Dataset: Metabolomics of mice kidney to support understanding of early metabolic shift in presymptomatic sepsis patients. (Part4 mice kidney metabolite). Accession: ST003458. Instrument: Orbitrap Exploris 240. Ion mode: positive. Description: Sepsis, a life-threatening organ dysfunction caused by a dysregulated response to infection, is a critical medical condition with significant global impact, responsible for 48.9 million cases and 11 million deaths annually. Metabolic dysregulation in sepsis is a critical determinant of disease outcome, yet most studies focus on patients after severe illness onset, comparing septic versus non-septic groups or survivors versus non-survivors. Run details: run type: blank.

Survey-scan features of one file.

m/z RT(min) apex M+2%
119.019 6.59 3.4e4 -
490.286 6.60 5.3e5 -
372.223 6.60 2.8e5 -
312.165 6.60 1.2e5 -
230.175 6.60 8.0e4 -
432.783 6.60 7.4e4 -
155.118 6.60 4.6e4 -
185.081 6.60 3.6e4 -
235.094 6.60 3.2e4 -
497.480 6.61 4.0e5 -
225.160 6.61 2.8e5 -
331.223 6.61 1.1e5 -
245.137 6.61 4.1e4 -
249.243 6.61 3.7e4 -
187.096 6.62 2.4e5 -
363.249 6.62 9.4e4 -
394.755 6.62 9.3e4 -
209.078 6.62 8.8e4 -
224.123 6.62 4.1e4 -
462.291 6.63 1.4e5 -
314.175 6.63 1.2e5 -
548.292 6.63 1.1e5 -
136.076 6.63 8.0e4 -
315.228 6.63 7.3e4 -
168.066 6.63 6.0e4 -
334.223 6.64 3.8e5 -
262.165 6.64 3.2e5 -
284.147 6.64 8.0e4 -
212.118 6.65 1.5e5 -
350.254 6.65 1.3e5 -
289.162 6.65 6.1e4 -
363.790 6.65 3.3e4 -
241.216 6.65 3.2e4 -
534.312 6.67 4.4e5 -
160.133 6.67 1.6e5 -
142.123 6.67 1.2e5 -
724.967 6.67 8.3e4 -
97.101 6.67 7.9e4 -
182.116 6.67 5.9e4 -
189.112 6.67 5.9e4 -
253.068 6.67 5.6e4 -
181.116 6.67 4.1e4 -
416.249 6.68 2.8e5 -
198.160 6.68 2.6e5 -
253.116 6.68 1.8e5 -
186.112 6.68 1.4e5 -
213.160 6.68 8.3e4 -
231.134 6.68 7.3e4 -
379.249 6.68 5.8e4 -
248.113 6.68 5.7e4 -
290.160 6.68 4.6e4 -
498.804 6.68 4.0e4 -
140.107 6.68 3.5e4 -
199.126 6.69 2.3e5 -
143.107 6.69 2.2e5 -
483.647 6.69 2.1e5 -
268.175 6.69 1.3e5 -
362.987 6.69 5.5e4 -
273.133 6.69 4.6e4 -
134.081 6.69 3.3e4 -
267.180 6.70 3.8e5 -
165.091 6.70 2.1e5 -
358.244 6.70 1.4e5 -
506.317 6.70 1.4e5 -
148.039 6.70 9.6e4 -
103.050 6.70 5.7e4 -
170.021 6.70 5.1e4 -
284.207 6.70 4.4e4 -
365.106 6.70 3.6e4 -
277.201 6.70 3.4e4 -
532.711 6.70 3.2e4 -
73.065 6.71 3.0e5 -
149.117 6.71 1.1e5 -
229.106 6.71 5.9e4 -
111.055 6.71 3.8e4 -
256.154 6.71 3.4e4 -
183.101 6.72 4.5e5 -
393.755 6.72 4.3e5 -
167.107 6.72 3.5e5 -
129.091 6.72 1.2e5 -
262.839 6.72 1.0e5 -
786.504 6.72 5.5e4 -
285.095 6.72 3.2e4 -
306.191 6.73 4.0e5 -
578.338 6.73 3.5e5 -
240.181 6.73 1.6e5 -
194.025 6.73 1.3e5 -
316.109 6.73 8.3e4 -
280.139 6.73 3.7e4 -
317.121 6.73 3.5e4 -
201.123 6.73 3.3e4 -
206.154 6.74 4.8e5 -
123.117 6.74 3.6e5 -
209.115 6.74 3.0e5 -
107.085 6.74 2.2e5 -
169.122 6.74 1.5e5 -
271.115 6.74 9.6e4 -
156.138 6.74 3.2e4 -
310.150 6.76 3.3e5 -
460.275 6.76 2.7e5 -
169.133 6.76 4.6e4 -
315.105 6.77 6.0e5 -
233.102 6.77 3.8e5 -
187.096 6.77 3.2e5 -
293.123 6.77 2.2e5 -
204.123 6.77 1.4e5 -
137.060 6.77 1.3e5 -
550.344 6.77 1.1e5 -
324.165 6.77 7.7e4 -
331.079 6.77 6.8e4 -
332.171 6.77 5.8e4 -
221.115 6.77 3.5e4 -
130.123 6.77 3.5e4 -
622.365 6.78 1.9e5 -
311.686 6.78 1.6e5 -
173.081 6.78 1.2e5 -
402.270 6.78 1.1e5 -
518.983 6.78 9.4e4 -
244.154 6.78 6.9e4 -
490.807 6.78 6.0e4 -
91.054 6.78 5.7e4 -
213.149 6.78 3.2e4 -
193.143 6.79 5.6e5 -
215.125 6.79 3.0e5 -
346.324 6.79 2.8e5 -
117.091 6.79 2.4e5 -
127.075 6.79 1.1e5 -
139.123 6.79 8.2e4 -
105.070 6.79 5.4e4 -
284.207 6.79 5.2e4 -
98.079 6.79 4.7e4 -
188.093 6.80 2.4e5 -
88.021 6.80 2.2e5 -
328.233 6.80 1.9e5 -
311.207 6.80 1.7e5 -
400.218 6.80 1.2e5 -
175.133 6.80 4.3e4 -
98.096 6.80 3.8e4 -
198.112 6.80 3.7e4 -
184.170 6.81 1.5e5 -
131.052 6.81 9.3e4 -
283.152 6.81 7.2e4 -
167.070 6.81 4.8e4 -
239.089 6.81 4.4e4 -
192.102 6.81 4.2e4 -
175.096 6.81 3.6e4 -
304.696 6.82 3.8e5 -
296.183 6.82 2.8e5 -
333.699 6.82 2.4e5 -
504.302 6.82 2.3e5 -
342.212 6.82 1.7e5 -
350.217 6.82 1.6e5 -
143.070 6.82 1.1e5 -
594.370 6.82 8.1e4 -
136.112 6.82 3.8e4 -
153.091 6.84 3.2e5 -
152.107 6.84 2.7e5 -
202.144 6.84 2.5e5 -
125.096 6.84 2.3e5 -
142.123 6.84 1.7e5 -
135.080 6.84 1.5e5 -
203.128 6.84 1.2e5 -
124.112 6.84 7.2e4 -
474.291 6.84 5.3e4 -
274.165 6.84 3.7e4 -
232.154 6.85 2.9e5 -
211.133 6.85 2.2e5 -
214.144 6.85 2.0e5 -
154.123 6.85 1.3e5 -
446.296 6.85 9.2e4 -
231.123 6.85 8.1e4 -
159.102 6.85 7.9e4 -
182.118 6.85 7.3e4 -
254.137 6.85 7.3e4 -
152.969 6.85 4.1e4 -
133.962 6.85 3.3e4 -
279.159 6.85 3.2e4 -
83.049 6.86 5.2e4 -
134.959 6.86 4.3e4 -
327.142 6.86 4.3e4 -
296.899 6.86 3.6e4 -
106.086 6.86 3.4e4 -
109.101 6.87 4.3e5 -
335.223 6.87 2.7e5 -
364.225 6.87 2.3e5 -
318.196 6.87 2.0e5 -
548.328 6.87 1.9e5 -
355.712 6.87 1.6e5 -
187.133 6.87 1.5e5 -
210.089 6.87 1.4e5 -
255.120 6.87 1.2e5 -
287.148 6.87 1.1e5 -
444.244 6.87 1.1e5 -
242.115 6.87 1.0e5 -
193.083 6.87 6.2e4 -
67.054 6.87 6.2e4 -
198.149 6.87 4.9e4 -
212.164 6.87 4.5e4 -
781.212 6.88 2.2e5 -
703.292 6.88 2.1e5 -
372.259 6.88 1.8e5 -
781.100 6.88 1.7e5 -
258.134 6.88 1.6e5 -
703.191 6.88 1.5e5 -
878.738 6.88 1.5e5 -
216.160 6.88 5.1e4 -
454.767 6.88 4.5e4 -
245.150 6.89 5.9e5 -
95.085 6.89 4.2e5 -
878.861 6.89 1.4e5 -
163.039 6.89 7.2e4 -
237.110 6.89 5.2e4 -
267.925 6.89 4.2e4 -
241.068 6.90 5.3e5 -
140.107 6.90 4.4e5 -
386.239 6.90 2.9e5 -
283.106 6.90 2.7e5 -
112.112 6.90 1.5e5 -
696.438 6.91 5.7e5 -
234.134 6.91 5.4e5 -
239.089 6.91 2.5e5 -
155.070 6.91 2.1e5 -
111.044 6.91 1.5e5 -
237.170 6.91 1.4e5 -
199.096 6.91 1.3e5 -
339.142 6.91 6.5e4 -
444.808 6.91 6.1e4 -
180.102 6.91 5.5e4 -
125.060 6.91 5.5e4 -
198.185 6.91 5.3e4 -
257.137 6.91 5.3e4 -
253.105 6.91 4.8e4 -
133.959 6.91 3.7e4 -
70.048 6.91 3.7e4 -
592.354 6.92 1.6e5 -
784.755 6.92 1.3e5 -
836.260 6.92 1.2e5 -
882.607 6.92 1.2e5 -
836.210 6.92 1.1e5 -
127.112 6.92 7.3e4 -
299.149 6.92 6.4e4 -
408.252 6.94 2.1e5 -
518.317 6.94 6.0e4 -
227.175 6.95 4.9e5 -
294.179 6.95 4.4e5 -
370.736 6.95 3.9e5 -
740.465 6.95 3.3e5 -
272.197 6.95 3.1e5 -
298.163 6.95 2.8e5 -
416.286 6.95 1.4e5 -
258.170 6.95 1.4e5 -
243.122 6.95 7.7e4 -
152.071 6.95 5.1e4 -
136.990 6.95 4.3e4 -
115.075 6.96 3.8e5 -
182.190 6.96 2.5e5 -
934.760 6.96 1.2e5 -
636.381 6.96 1.1e5 -
177.112 6.96 9.4e4 -
204.123 6.96 7.2e4 -
285.131 6.96 6.4e4 -
198.149 6.96 6.3e4 -
332.872 6.96 6.0e4 -
248.126 6.96 5.3e4 -
134.959 6.96 4.8e4 -
933.288 6.97 4.0e5 -
933.347 6.97 3.8e5 -
453.344 6.97 3.7e5 -
933.525 6.97 3.5e5 -
933.406 6.97 3.2e5 -
933.584 6.97 3.1e5 -
933.230 6.97 2.7e5 -
84.960 6.97 2.2e5 -
933.700 6.97 2.0e5 -
430.265 6.97 1.7e5 -
936.516 6.97 1.0e5 -
881.720 6.97 7.9e4 -
936.578 6.97 6.5e4 -
114.055 6.97 6.4e4 -
216.100 6.97 6.2e4 -
166.086 6.97 5.7e4 -
281.912 6.97 5.6e4 -
179.070 6.98 3.4e5 -
933.465 6.98 2.6e5 -
933.171 6.98 2.3e5 -
392.749 6.98 2.1e5 -
933.642 6.98 2.0e5 -
105.033 6.98 1.9e5 -
281.196 6.98 1.5e5 -
934.817 6.98 1.4e5 -
881.663 6.98 8.0e4 -
562.344 6.98 5.9e4 -
113.071 6.98 5.1e4 -
342.189 6.99 2.3e5 -
936.460 6.99 9.8e4 -
185.081 6.99 8.5e4 -
277.128 7.00 3.7e5 -
252.207 7.00 3.1e5 -
294.155 7.00 2.0e5 -
241.105 7.00 9.9e4 -
460.312 7.00 8.1e4 -
828.518 7.00 6.3e4 -
227.212 7.01 3.3e5 -
294.215 7.01 3.3e5 -
195.099 7.01 3.3e5 -
219.123 7.01 1.8e5 -
209.041 7.01 1.7e5 -
240.121 7.01 1.7e5 -
414.762 7.01 1.5e5 -
117.070 7.01 1.3e5 -
175.096 7.01 1.1e5 -
157.086 7.01 1.0e5 -
535.345 7.01 1.0e5 -
189.112 7.01 7.9e4 -
203.128 7.01 5.8e4 -
233.175 7.01 4.3e4 -
294.866 7.01 4.1e4 -
116.107 7.02 2.4e5 -
756.449 7.02 1.6e5 -
249.170 7.02 8.8e4 -
168.102 7.02 5.3e4 -
212.176 7.04 3.6e5 -
266.223 7.04 2.7e5 -
231.159 7.04 1.0e5 -
143.118 7.04 9.6e4 -
193.122 7.04 7.7e4 -
288.922 7.04 6.7e4 -
83.049 7.04 5.7e4 -
80.948 7.04 4.9e4 -
141.091 7.05 2.3e5 -
158.118 7.05 2.3e5 -
213.110 7.05 1.7e5 -
99.044 7.05 1.5e5 -
271.115 7.05 1.2e5 -
181.085 7.05 8.4e4 -
251.126 7.05 7.6e4 -
159.102 7.05 6.9e4 -
271.152 7.05 5.4e4 -
364.233 7.06 5.7e5 -
201.112 7.06 2.6e5 -
221.138 7.06 1.2e5 -
151.075 7.06 1.2e5 -
218.139 7.06 9.2e4 -
228.159 7.06 8.8e4 -
190.077 7.06 7.0e4 -
248.901 7.06 6.3e4 -
294.119 7.06 5.5e4 -
453.344 7.07 4.5e5 -
347.204 7.07 1.6e5 -
342.249 7.07 1.2e5 -
163.112 7.07 5.7e4 -
279.102 7.07 5.0e4 -
769.152 7.08 4.1e5 -
845.966 7.08 3.5e5 -
769.243 7.08 3.1e5 -
846.067 7.08 3.0e5 -
769.334 7.08 2.0e5 -
245.100 7.08 1.5e5 -
769.609 7.08 1.3e5 -
705.224 7.08 1.2e5 -
131.961 7.08 8.3e4 -
373.184 7.08 8.2e4 -
182.118 7.08 4.3e4 -
846.168 7.09 3.2e5 -
845.865 7.09 2.7e5 -
846.267 7.09 2.5e5 -
769.061 7.09 2.4e5 -
768.970 7.09 1.9e5 -
769.516 7.09 1.7e5 -
939.851 7.09 1.6e5 -
278.888 7.09 8.4e4 -
267.121 7.09 6.1e4 -
84.081 7.09 6.0e4 -
245.138 7.10 2.9e5 -
285.131 7.10 1.9e5 -
72.081 7.10 1.4e5 -
71.049 7.10 6.6e4 -
131.070 7.10 6.4e4 -
228.232 7.11 3.3e5 -
343.136 7.11 2.6e5 -
846.365 7.11 1.3e5 -
311.110 7.11 1.2e5 -
386.275 7.11 1.2e5 -
229.107 7.11 1.1e5 -
280.238 7.12 5.7e5 -
306.155 7.12 2.9e5 -
184.133 7.12 2.3e5 -
303.144 7.12 1.3e5 -
112.039 7.12 1.2e5 -
229.143 7.14 5.0e5 -
301.162 7.14 4.0e5 -
269.136 7.14 3.2e5 -
277.141 7.14 2.9e5 -
304.176 7.14 1.4e5 -
72.044 7.14 7.7e4 -
70.065 7.14 6.7e4 -
209.115 7.15 3.8e5 -
128.107 7.15 2.2e5 -
116.986 7.15 1.5e5 -
120.102 7.15 1.1e5 -
